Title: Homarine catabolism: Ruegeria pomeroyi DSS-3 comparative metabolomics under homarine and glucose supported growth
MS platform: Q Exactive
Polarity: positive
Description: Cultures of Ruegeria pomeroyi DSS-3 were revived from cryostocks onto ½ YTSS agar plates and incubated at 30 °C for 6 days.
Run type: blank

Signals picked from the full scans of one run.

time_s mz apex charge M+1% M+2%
431 138.0883 2.2e5 1 13 -
432 212.0756 5.2e5 - - -
433 98.0718 3.3e5 - - -
434 112.0873 2.0e5 - - -
435 185.0646 4.2e5 - - -
436 127.0729 7.3e5 - - -
438 85.1328 4.0e7 1 2 -
438 84.1266 3.1e5 - - -
438 352.1452 3.0e5 1 14 -
439 66.1161 2.2e6 1 3 -
439 169.2572 1.2e6 1 5 -
439 68.1302 9.7e5 1 3 -
439 118.0519 2.7e5 - - -
441 198.0599 1.2e6 1 4 -
442 176.0779 2.0e5 - - -
446 117.0486 1.9e7 1 2 2
446 233.0895 1.7e6 1 5 3
446 139.0304 5.1e5 - - -
446 116.0516 4.5e5 - - -
446 87.0940 2.1e5 - - -
448 98.0718 3.9e5 - - -
448 73.0767 3.1e5 - - -
448 101.0714 2.8e5 - - -
448 112.0509 1.9e5 - - -
450 136.0507 8.5e5 1 7 5
450 226.0910 4.5e5 - - -
451 153.0772 3.8e6 1 6 5
451 107.0721 2.1e5 - - -
455 87.0941 4.7e5 1 10 -
455 205.1045 2.9e5 - - -
456 227.0863 2.5e6 1 6 -
456 133.0991 1.5e6 1 6 -
456 243.0603 2.2e5 - - -
456 105.0744 2.0e5 - - -
457 171.1128 1.6e6 - - -
457 190.1074 9.7e5 1 9 -
457 123.1000 2.0e5 - - -
458 181.0114 6.6e7 1 3 -
458 180.0082 1.2e6 - - -
458 74.0971 9.2e5 - - -
